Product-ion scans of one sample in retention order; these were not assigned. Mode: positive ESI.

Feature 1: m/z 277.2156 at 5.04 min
>50%: 277.2123 | 15-50%: 139.0728 | 4-15%: 95.0839, 101.0497, 107.0031, 117.0668, 149.1262, 159.1185, 161.1264, 162.0931, 177.1295, 237.1348, 249.1104, 258.1765, 259.1800, 259.2125, 274.1208, 275.2011

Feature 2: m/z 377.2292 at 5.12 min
>50%: 377.2241 | 15-50%: 201.1124, 375.2135 | 4-15%: 107.0393, 123.0819, 125.0985, 149.0655, 165.0540, 170.1132, 179.0638, 194.1255, 201.1430, 212.1326, 237.0985, 237.1293, 261.1774, 295.2054, 375.1435

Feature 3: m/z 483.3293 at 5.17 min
>50%: 189.1125, 213.1511, 277.2167, 481.2864 | 15-50%: 99.0774, 125.0755, 151.1048, 163.1145, 172.1355, 187.1046, 189.0722, 195.1177, 195.1427, 245.1404, 278.2220, 293.2084, 294.2231, 304.1810

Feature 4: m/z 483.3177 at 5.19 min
>50%: 277.2100, 293.2090, 480.3375, 481.3126 | 15-50%: 172.1273, 178.1359, 189.1109, 223.1640, 226.1454, 231.1286, 261.1085, 268.1851, 276.0857, 279.2263, 365.2372, 449.3090, 466.3042, 481.2258

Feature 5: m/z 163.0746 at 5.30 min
>50%: 163.0731 | 15-50%: 105.0333 | 4-15%: 107.0777 | <4%: 105.0049, 106.0422

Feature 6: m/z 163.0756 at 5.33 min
>50%: 163.0734 | 15-50%: 105.0342, 107.0726 | 4-15%: 89.0604, 105.0734, 106.0337

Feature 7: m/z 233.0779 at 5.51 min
>50%: 233.0774 | 4-15%: 217.1825 | <4%: 105.0716, 107.0889, 119.0792, 119.1353, 123.1187, 187.9903, 219.9524

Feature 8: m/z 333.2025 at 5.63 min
>50%: 149.0595, 333.2005 | 4-15%: 150.0621 | <4%: 105.0358, 149.0181, 279.2401, 315.1203, 315.1904

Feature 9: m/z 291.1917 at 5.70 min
>50%: 291.1909 | <4%: 93.0720, 105.0332, 125.0950, 138.0986, 138.9669, 165.0907, 173.1359, 177.1232, 178.1018, 179.1235, 189.1195, 237.1597, 265.2227, 273.1361, 275.1646, 275.2049, 289.1726

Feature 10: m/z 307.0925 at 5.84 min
>50%: 307.0902 | 4-15%: 105.0320, 149.0527, 157.0844, 163.0733, 165.0857, 166.1008, 172.1023, 177.1284, 178.8141, 195.0992, 265.1888, 288.2013, 289.1937, 291.1783, 291.2041, 305.1521, 305.2034

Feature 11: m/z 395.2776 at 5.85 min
>50%: 395.2781 | 15-50%: 393.2530 | 4-15%: 85.0305, 95.0893, 99.0876, 189.1142, 233.0657, 294.0758, 310.1113, 325.1331, 343.1799, 359.1835, 375.2547, 376.3151, 393.0524, 393.2092 | <4%: 137.0989, 191.1727

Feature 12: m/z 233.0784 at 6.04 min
>50%: 233.0746 | 15-50%: 105.0357, 215.0226 | 4-15%: 105.0556, 160.9736, 163.0871, 178.9987, 197.0030 | <4%: 105.0006, 106.0463, 164.9867, 179.9966, 215.8200

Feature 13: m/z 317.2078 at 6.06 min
>50%: 317.2057 | 15-50%: 149.0613 | 4-15%: 105.0381, 149.0212, 150.0646 | <4%: 104.9901, 105.0157, 150.0400, 151.0468, 175.1482, 179.1395, 259.1717, 263.2411, 297.2303, 300.2206, 313.3583, 314.9296, 315.1479

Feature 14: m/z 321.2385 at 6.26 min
>50%: 321.2346 | 15-50%: 245.2308, 319.2238 | 4-15%: 107.0885, 121.0781, 123.0844, 128.9484, 149.1400, 151.1032, 178.0433, 189.1164, 208.1477, 276.1846, 281.2507, 291.8703, 303.1778, 319.1280, 319.3118

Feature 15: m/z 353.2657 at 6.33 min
>50%: 277.2179, 335.2602, 353.2642 | 15-50%: 179.1467, 336.2588, 351.2445 | 4-15%: 119.0826, 157.1218, 158.1261, 163.1189, 175.1440, 228.2424, 229.1384, 263.2254, 278.2194, 279.2310, 309.2693, 337.2812

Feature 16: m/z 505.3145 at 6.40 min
>50%: 505.3158 | 15-50%: 211.0924, 317.2129 | 4-15%: 161.0995, 165.0916, 177.1084, 193.1274, 229.1639, 239.0482, 265.1571, 277.2207, 279.2377, 335.2258, 341.1292, 359.1929, 502.3761, 503.3044, 503.3733

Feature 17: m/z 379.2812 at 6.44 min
>50%: 379.2791 | 4-15%: 261.2211, 363.3026, 377.2438, 377.3056 | <4%: 101.0592, 113.1001, 133.0755, 178.1619, 243.1018, 263.2495, 282.1988, 289.2570, 359.1909, 360.2978, 363.2271, 371.2397, 377.1870

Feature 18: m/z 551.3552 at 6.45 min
>50%: 551.3530 | 4-15%: 177.1110, 261.1143, 337.1063, 371.2294 | <4%: 111.0738, 133.0893, 152.0743, 197.1462, 251.2182, 269.1187, 275.1949, 291.2266, 357.2534, 548.3195, 549.2936, 549.3409, 549.3906

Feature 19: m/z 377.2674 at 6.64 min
>50%: 377.2650 | 15-50%: 195.1203 | 4-15%: 113.1306, 133.0869, 177.1080 | <4%: 89.0634, 105.0373, 113.0980, 151.1012, 195.0820, 198.1823, 244.1695, 262.2156, 280.2139, 295.2197, 315.2943, 341.2943, 361.2611

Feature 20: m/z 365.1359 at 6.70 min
>50%: 365.1357 | 15-50%: 145.0872 | 4-15%: 243.0921, 303.2166, 325.1375, 325.1937, 363.2489 | <4%: 89.0627, 96.0835, 195.1297, 201.1462, 228.1687, 230.1433, 251.1862, 269.1263, 308.3513, 326.1954, 363.2818

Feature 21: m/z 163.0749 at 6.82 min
>50%: 163.0732 | 15-50%: 105.0205, 105.0328 | 4-15%: 106.0420

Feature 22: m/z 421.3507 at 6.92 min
>50%: 180.9896, 239.1510, 367.1920, 421.3453 | 15-50%: 129.0752, 133.0712, 134.9798, 151.0986, 177.1141, 177.1308, 181.9954, 189.1612, 237.0181, 237.0524, 293.1115, 349.1777, 403.3203, 419.2707

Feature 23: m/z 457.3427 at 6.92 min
>50%: 457.3457 | 4-15%: 95.0497, 163.0801, 185.0997, 197.1409, 228.1287, 267.1633, 341.2881, 423.2767, 437.3514, 455.3427 | <4%: 81.0676, 110.9453, 121.1041, 213.0880, 295.2212, 315.2326, 359.2801

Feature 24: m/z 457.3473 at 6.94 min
>50%: 457.3479 | 15-50%: 211.2030, 229.2190 | 4-15%: 212.2096, 230.2164, 247.2273, 277.2149, 419.3207, 439.3335, 455.3288 | <4%: 111.1233, 175.1374, 191.1230, 206.1848, 211.1466, 235.0712, 281.1341, 315.1904

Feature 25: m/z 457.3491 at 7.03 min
>50%: 457.3465 | 4-15%: 174.1192, 219.1845, 233.0952, 438.3672, 455.3176, 455.3593 | <4%: 135.1085, 227.1804, 249.1864, 264.2430, 271.0513, 279.1287, 311.2242, 325.1737, 397.3049, 437.3278, 439.3008

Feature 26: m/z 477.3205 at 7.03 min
>50%: 335.2169, 477.3156 | 15-50%: 89.0635, 183.0948, 197.1409, 211.0922, 247.1285, 249.1488, 261.0976, 277.2102, 278.2273, 317.2112, 336.2336, 417.2964, 475.3098 | 4-15%: 99.0741, 233.0648, 419.2215

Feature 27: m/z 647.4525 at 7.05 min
>50%: 247.1317, 337.1021, 647.4506 | 15-50%: 195.1026, 251.1203, 319.2230, 351.2119, 547.3582 | 4-15%: 207.0929, 234.1202, 247.0984, 248.1378, 317.2128, 350.1969, 353.2150, 419.3247, 491.3279, 645.3961

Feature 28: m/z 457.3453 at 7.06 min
>50%: 457.3521 | 4-15%: 99.0781, 109.1024, 135.1246, 186.1286, 189.0610, 191.0511, 217.1830, 231.1805, 260.2312, 268.2429, 282.2570, 286.2304, 293.2132, 298.2770, 299.1581, 383.1999, 455.3823

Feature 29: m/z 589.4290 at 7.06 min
>50%: 589.4277 | 15-50%: 277.2124 | 4-15%: 256.2566, 261.2166, 295.2124, 409.3532 | <4%: 107.0681, 263.2462, 295.1550, 337.0937, 409.3116, 411.3721, 415.3199, 489.3474, 569.4138, 571.4415, 587.2869, 587.3661

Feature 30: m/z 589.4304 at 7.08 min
>50%: 589.4327 | 15-50%: 277.2190, 295.2256 | 4-15%: 109.0673, 161.1372, 173.1229, 201.1621, 213.1300, 279.2386, 309.1544, 309.2172, 318.1972, 337.0922, 557.4235, 571.4448, 586.3748, 587.3240, 587.3962

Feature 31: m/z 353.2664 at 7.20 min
>50%: 353.2618 | 4-15%: 84.0473, 91.0619, 121.0887, 162.1076, 173.1054, 182.1151, 200.9996, 207.1727, 229.1554, 230.1296, 277.2101, 331.2525, 333.2430, 334.2458, 334.2899, 351.2670, 351.3538

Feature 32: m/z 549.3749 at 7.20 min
>50%: 549.3752 | 15-50%: 337.1046, 547.3685 | 4-15%: 220.1452, 239.0772, 531.3677, 546.3986 | <4%: 151.1109, 177.1090, 197.0140, 233.0683, 241.1852, 266.1284, 282.2806, 311.1838, 319.2474, 491.2159, 505.3214

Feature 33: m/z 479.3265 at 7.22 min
>50%: 207.0977 | 15-50%: 477.2234, 479.3297 | 4-15%: 123.0824, 167.0596, 187.1311, 189.1166, 193.0817, 208.0987, 209.1267, 277.2166, 293.2149, 325.1946, 423.1981, 461.3286, 476.3242, 477.2835, 477.3319

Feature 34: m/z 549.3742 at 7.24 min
>50%: 549.3751 | 15-50%: 547.3516 | 4-15%: 233.0836, 271.1564, 337.0555, 337.1041, 338.1029, 531.3660, 532.3959, 546.4107, 547.4042 | <4%: 211.0561, 320.2341, 321.2667, 323.2431, 531.2756, 532.3566, 546.3455

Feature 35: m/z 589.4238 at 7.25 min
>50%: 589.4240 | 4-15%: 277.2126, 279.2370, 295.2281, 411.3545, 412.3670, 587.3116, 587.4121, 587.4599 | <4%: 99.0812, 261.0939, 293.2113, 304.2601, 305.1804, 311.2000, 393.3414, 587.2766, 587.3505

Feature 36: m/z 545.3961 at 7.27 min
>50%: 545.3973 | 4-15%: 229.1350, 321.2737, 337.0703, 337.1041 | <4%: 133.0878, 150.1003, 229.1052, 233.0669, 235.1237, 253.1853, 256.9804, 338.1071, 339.2781, 511.3796, 542.3672, 542.4547, 543.3361

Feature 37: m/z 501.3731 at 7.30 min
>50%: 501.3712 | 4-15%: 227.1272, 245.1356, 311.2640, 482.3582, 498.2669, 499.2937, 499.3630 | <4%: 183.1446, 188.1027, 189.0775, 189.1009, 229.1025, 241.1908, 261.1075, 295.2544, 481.3296, 498.1747

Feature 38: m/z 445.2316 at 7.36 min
>50%: 445.2289 | 15-50%: 179.0669, 259.0298, 443.3214 | 4-15%: 153.1281, 161.0970, 195.0984, 200.0927, 233.0756, 315.0895, 333.1098, 385.3512, 389.1868, 393.3395, 425.3410, 427.3385, 443.1726, 443.2709

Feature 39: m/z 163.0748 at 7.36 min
>50%: 163.0745 | 15-50%: 162.1007, 163.1447 | 4-15%: 163.1031

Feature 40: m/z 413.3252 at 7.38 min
>50%: 104.0657, 148.0619, 183.1422, 241.1985, 291.1875, 307.2704, 394.3627, 396.3582, 397.3278, 411.2027 | 15-50%: 97.1015, 125.0945, 168.1436, 189.1391, 196.1463, 247.2512, 265.2573, 311.2101

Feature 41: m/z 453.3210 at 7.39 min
>50%: 451.2552, 453.3165 | 15-50%: 115.0392, 173.1240, 239.1327, 247.2411, 295.2352, 337.2581, 339.2823, 399.2626, 435.3388, 436.3670 | 4-15%: 135.0795, 171.1136, 195.1711, 263.1969, 265.2508, 341.3058

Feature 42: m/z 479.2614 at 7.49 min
>50%: 479.2620 | 15-50%: 199.1321, 423.1949, 459.3428 | 4-15%: 166.1657, 183.1770, 277.1390, 283.0500, 311.1915, 321.2729, 336.2982, 353.2791, 367.1276, 463.3262, 477.1626, 477.2763, 477.3002, 477.3813

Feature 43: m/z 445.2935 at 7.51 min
>50%: 301.2093 | 15-50%: 302.2064, 443.3344 | 4-15%: 151.1111, 167.0710, 179.0621, 191.0858, 197.0838, 233.0778, 273.1916, 301.1355, 303.2280, 315.0989, 389.1418, 425.3278, 427.3420, 443.2873, 445.2928

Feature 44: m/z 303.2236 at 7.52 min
>50%: 110.1057, 113.1306, 133.0965, 139.1388, 145.0874, 156.0873, 191.0606, 242.2488, 247.1486, 301.1906 | 15-50%: 202.1538, 287.2463

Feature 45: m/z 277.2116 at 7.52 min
>50%: 277.2100 | 15-50%: 81.0627, 91.0332, 95.0863, 97.1022, 105.0520, 107.0863, 137.1409, 151.1480, 177.1289, 181.1225, 191.1383, 195.1460, 204.0579, 209.1458, 237.1878, 243.2029, 249.1877

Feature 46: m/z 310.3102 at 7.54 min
>50%: 310.3075 | 4-15%: 85.0512, 139.1165, 160.8945, 182.1544, 189.0860, 193.0559, 193.1177, 199.1970, 200.1164, 219.2350, 249.1085, 263.2349, 265.2240, 269.2509, 283.1702, 291.2002, 293.2100

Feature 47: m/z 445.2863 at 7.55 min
>50%: 301.2095 | 15-50%: 389.1650, 393.3394, 427.3636, 429.3813, 443.3245 | 4-15%: 97.0901, 149.0853, 167.0690, 175.1101, 185.0772, 211.1365, 215.1815, 302.2121, 329.3026, 333.0590, 428.3630, 442.3434

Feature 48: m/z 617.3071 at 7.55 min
>50%: 617.3072 | 15-50%: 315.1001 | 4-15%: 177.0322, 259.0332, 269.1333, 389.1681, 615.4248, 615.5016 | <4%: 109.0944, 179.0719, 262.1106, 270.1419, 275.0273, 315.0564, 319.2309, 331.0902, 351.1413, 561.2457

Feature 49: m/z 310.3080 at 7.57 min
>50%: 130.1168, 139.1171, 151.1117, 155.1093, 170.1416, 173.1271, 225.1644, 233.1150, 250.1252, 257.1903, 273.2053, 275.2003, 291.1946, 292.1992, 293.2167 | 15-50%: 91.0525, 137.1107, 308.0298

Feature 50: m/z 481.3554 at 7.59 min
>50%: 481.3604 | 15-50%: 479.3430 | 4-15%: 96.0902, 97.0728, 107.0891, 115.0757, 135.1144, 143.0686, 163.0542, 168.1359, 199.1314, 210.1780, 257.2538, 293.2062, 295.2301, 313.2434, 465.3512, 479.2165

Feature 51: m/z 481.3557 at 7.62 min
>50%: 481.3625 | 4-15%: 93.0705, 125.0959, 144.0600, 163.1167, 177.1288, 193.1179, 199.1243, 199.1402, 207.1042, 259.1618, 293.2122, 295.2328, 463.3383, 478.3545, 479.2394, 479.2871, 479.3138

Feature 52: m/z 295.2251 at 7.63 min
>50%: 265.2591, 277.2091, 293.2112, 295.2221 | 15-50%: 83.0758, 101.0628, 109.1060, 111.0871, 119.0902, 161.1351, 169.1235, 173.1126, 231.2154, 257.2496, 277.1394, 278.1686, 278.1965, 279.2280

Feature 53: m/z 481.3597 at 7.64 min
>50%: 481.3583 | 15-50%: 168.1367, 479.3449 | 4-15%: 123.1221, 124.0839, 177.1581, 186.1001, 206.1217, 207.1183, 229.1453, 293.2081, 395.2977, 462.3107, 464.3749, 478.3501, 478.4217, 479.2443, 479.2806

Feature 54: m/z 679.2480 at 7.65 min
>50%: 337.1032, 365.1363 | 15-50%: 366.1324 | 4-15%: 95.0883, 189.0604, 189.1144, 195.0989, 262.0925, 309.2842, 338.1111, 349.0633, 351.2160, 366.0915, 379.2619, 677.4241, 677.4547, 677.4986, 677.5645

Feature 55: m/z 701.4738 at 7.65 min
>50%: 105.0362, 137.1286, 163.0728, 229.1398, 252.1373, 257.1960, 259.1155, 294.1961, 339.2835, 355.2751, 405.2553, 463.3682, 657.4247, 699.4528 | 15-50%: 125.0960, 214.1156, 420.1794, 563.3588

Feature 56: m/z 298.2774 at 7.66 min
>50%: 239.2398, 257.2424 | 15-50%: 95.0898, 97.0661, 107.0717, 109.1038, 111.1111, 125.1313, 179.1480, 179.1757, 239.2186, 240.2365, 257.1982, 258.2224, 258.2504, 266.2567, 275.2619, 280.2375

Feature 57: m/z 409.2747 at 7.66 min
>50%: 409.2763 | 4-15%: 100.1038, 130.0504, 140.0785, 173.0811, 177.0986, 223.0365, 250.2181, 307.1047, 308.2177, 321.2867, 365.3413, 366.3159, 389.2472, 391.3560, 407.1912, 407.2752, 407.4029

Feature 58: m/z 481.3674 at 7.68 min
>50%: 109.1080, 168.1367, 479.3354, 479.3932 | 15-50%: 93.0738, 110.0708, 123.1203, 133.1037, 143.0995, 173.1205, 178.1260, 196.1336, 201.1136, 213.1327, 229.1468, 401.2903, 478.3260, 478.3751

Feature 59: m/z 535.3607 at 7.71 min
>50%: 535.3618 | 4-15%: 533.3896 | <4%: 133.0878, 159.0929, 163.0594, 169.1253, 183.1403, 197.0711, 207.1414, 239.0963, 243.1853, 255.1588, 260.2241, 279.2347, 313.2457, 391.3434, 504.2366, 514.3776

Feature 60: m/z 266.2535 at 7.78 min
>50%: 109.1045, 247.2414 | 15-50%: 93.0648, 95.0844, 108.0985, 111.0832, 135.1202, 139.1000, 147.8227, 151.1459, 153.1684, 165.1644, 177.1599, 179.1829, 192.1878, 205.2098, 249.1693, 249.2659

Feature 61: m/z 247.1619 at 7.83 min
>50%: 124.0881 | 15-50%: 95.0865, 109.0673, 124.0468, 125.1026, 150.1375 | 4-15%: 177.0772

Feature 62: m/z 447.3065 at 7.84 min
>50%: 303.2292, 445.2261 | 15-50%: 117.0699, 167.0722, 304.2293, 389.1611, 445.3853, 447.3027 | 4-15%: 173.1194, 177.0977, 195.0960, 315.0978, 367.3405, 369.2916, 427.3441, 427.3771, 444.3113, 445.3045

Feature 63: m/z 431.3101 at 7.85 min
>50%: 431.3164 | 15-50%: 119.0885, 278.2200, 385.3442, 413.3577, 414.3681, 429.3247 | 4-15%: 95.0873, 148.0657, 168.0319, 178.0768, 295.2529, 297.2755, 301.2901, 394.3670, 395.3602, 412.2965, 415.3380

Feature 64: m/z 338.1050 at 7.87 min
>50%: 338.1084 | 4-15%: 111.1108, 123.1172, 188.9059, 312.3151, 336.2499, 336.2688 | <4%: 95.0802, 162.1387, 167.1443, 193.1635, 233.1437, 301.9345, 319.2186, 322.2114, 336.1637

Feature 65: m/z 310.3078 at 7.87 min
>50%: 95.0772, 109.1062, 135.1064, 139.1175, 157.1225, 173.1541, 175.1407, 177.1559, 178.0163, 194.1976, 201.1651, 211.1760, 245.2132, 247.1312, 271.2304, 271.2686, 292.2824, 308.1624

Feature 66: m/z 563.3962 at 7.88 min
>50%: 267.1590, 283.2585, 326.1933 | 15-50%: 200.0494, 207.0924, 251.1260, 265.2580, 269.1460, 295.2218, 325.1838, 325.2055, 377.2428, 529.5037, 560.3037, 560.4822, 561.3738, 561.4172, 561.4638

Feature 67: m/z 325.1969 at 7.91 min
>50%: 325.1937 | 4-15%: 149.1036, 149.1336, 265.2496, 283.2321, 284.2566 | <4%: 97.1020, 109.1053, 111.1130, 115.0769, 125.0961, 131.0856, 157.1518, 195.1640, 205.2001, 266.2421, 323.1301, 323.2004

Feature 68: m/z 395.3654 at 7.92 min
>50%: 393.3577, 395.3603 | 15-50%: 95.0851, 105.0754, 133.0950, 159.1194, 177.1148, 177.1680, 201.1496, 219.2142, 247.2402, 253.2136, 275.2588, 321.1753, 335.3569, 377.3562, 378.3338, 393.2591

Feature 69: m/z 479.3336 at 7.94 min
>50%: 479.3367 | 15-50%: 259.2158, 477.3122, 477.3490 | 4-15%: 121.1011, 133.0965, 144.0888, 159.0745, 183.0677, 209.1833, 222.1511, 263.2422, 273.1879, 323.2673, 331.2664, 340.2998, 462.4282, 477.2722

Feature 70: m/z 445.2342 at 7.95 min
>50%: 445.2305 | 15-50%: 303.2260, 443.3381 | 4-15%: 95.0839, 122.0607, 147.1205, 173.1331, 175.0531, 191.1085, 231.1743, 242.1950, 295.2243, 333.1119, 389.1513, 407.4035, 425.3328, 427.3477, 442.3687

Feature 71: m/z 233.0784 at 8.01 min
>50%: 233.0781 | 4-15%: 233.0227 | <4%: 232.9422, 233.5521

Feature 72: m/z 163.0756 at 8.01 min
>50%: 105.0351 | 15-50%: 106.0408 | 4-15%: 133.0543

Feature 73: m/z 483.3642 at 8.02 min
>50%: 229.1423, 295.2604 | 15-50%: 296.2661, 465.3560 | 4-15%: 158.1530, 192.1156, 230.1441, 245.1243, 313.2666, 466.3076, 466.3566, 481.3636, 483.3681 | <4%: 109.1052, 128.1179, 231.1478, 463.3614, 467.3315

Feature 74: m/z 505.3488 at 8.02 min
>50%: 505.3490 | 15-50%: 361.2715 | 4-15%: 99.0457, 178.1255, 303.2290, 503.3734 | <4%: 109.0979, 155.0809, 185.1019, 187.1479, 229.1374, 249.1015, 265.1386, 295.2443, 361.1835, 378.1394, 415.3478, 471.4246

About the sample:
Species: Homo sapiens
Mass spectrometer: maXis
Preparation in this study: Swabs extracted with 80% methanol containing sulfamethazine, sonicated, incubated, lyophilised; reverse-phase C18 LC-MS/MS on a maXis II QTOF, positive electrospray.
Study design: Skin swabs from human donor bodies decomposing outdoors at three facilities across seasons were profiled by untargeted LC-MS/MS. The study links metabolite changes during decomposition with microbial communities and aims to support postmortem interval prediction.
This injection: extract: 80% methanol; method: reverse phase C18, positive ESI, maXis II; treatment: decomposition of donor body outdoors; material: skin swab; clinical group: deceased
Dataset: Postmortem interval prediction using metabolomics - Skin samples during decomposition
